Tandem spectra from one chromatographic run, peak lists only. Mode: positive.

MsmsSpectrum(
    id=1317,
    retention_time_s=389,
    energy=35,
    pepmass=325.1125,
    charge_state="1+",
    MZ=[127.1042,145.0438,163.0569,253.0475,258.9878,268.1859,269.1620,270.9969,288.8251,306.9762],
    I=[849,1185,1976,975,1219,4377,1871,3020,10000,821]
)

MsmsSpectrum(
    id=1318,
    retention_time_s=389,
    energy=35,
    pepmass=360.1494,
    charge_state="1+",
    MZ=[127.1303,163.0519,180.0983,198.1224,289.0307,306.9683,324.0432,324.8311,342.3231,342.9404],
    I=[468,573,563,676,1449,1129,1154,10000,1270,4834]
)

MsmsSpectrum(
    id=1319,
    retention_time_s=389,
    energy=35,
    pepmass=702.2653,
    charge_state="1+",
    MZ=[284.9980,432.9127],
    I=[10000,3943]
)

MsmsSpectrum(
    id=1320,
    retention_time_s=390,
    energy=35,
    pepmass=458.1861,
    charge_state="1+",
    MZ=[134.1252,278.1561,295.8774,376.3186,414.2218,440.0160],
    I=[1710,1232,2151,3796,3914,10000]
)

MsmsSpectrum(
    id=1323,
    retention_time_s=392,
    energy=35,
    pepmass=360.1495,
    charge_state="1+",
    MZ=[127.1610,162.9604,180.1102,258.8207,276.7612,288.8632,306.9037,324.2374,324.8485,342.7334],
    I=[541,529,755,496,509,1465,833,1721,10000,5967]
)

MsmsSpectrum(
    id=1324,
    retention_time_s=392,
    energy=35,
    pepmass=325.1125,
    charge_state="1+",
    MZ=[127.0517,145.0434,162.9898,253.0167,268.1952,269.2141,271.0142,288.1017,288.9665,307.2043],
    I=[1039,1560,2332,977,7764,2639,3064,1549,10000,888]
)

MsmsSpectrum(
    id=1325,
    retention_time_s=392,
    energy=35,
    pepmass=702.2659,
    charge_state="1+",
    MZ=[641.1965,684.1169,685.3887],
    I=[4871,6602,10000]
)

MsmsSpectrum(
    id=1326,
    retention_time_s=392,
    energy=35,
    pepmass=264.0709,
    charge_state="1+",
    MZ=[228.0302,246.0042],
    I=[2207,10000]
)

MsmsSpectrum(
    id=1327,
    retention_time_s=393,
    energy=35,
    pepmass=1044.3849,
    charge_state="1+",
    MZ=[607.4799],
    I=[10000]
)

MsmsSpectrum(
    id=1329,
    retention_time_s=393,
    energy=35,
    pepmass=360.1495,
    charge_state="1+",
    MZ=[162.9366,180.1155,198.1396,258.9401,288.9679,307.0635,324.1293,324.9333,342.7225],
    I=[523,560,627,458,1469,952,1462,10000,5718]
)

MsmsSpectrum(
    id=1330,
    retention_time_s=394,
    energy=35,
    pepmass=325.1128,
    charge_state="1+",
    MZ=[145.0291,162.9753,258.7587,268.1628,269.1589,270.9672,288.2454,288.8706],
    I=[447,945,635,10000,4189,905,508,2864]
)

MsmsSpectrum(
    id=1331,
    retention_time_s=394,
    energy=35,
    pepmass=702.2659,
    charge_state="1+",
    MZ=[251.2019],
    I=[10000]
)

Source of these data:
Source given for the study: Brassica oleracea var. capitata
MS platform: LTQ-FT (Thermo Fisher Scientific)
Sample: cultivar: K7-705; tissue: leaf; organism: Brassica oleracea var. capitata
Dataset: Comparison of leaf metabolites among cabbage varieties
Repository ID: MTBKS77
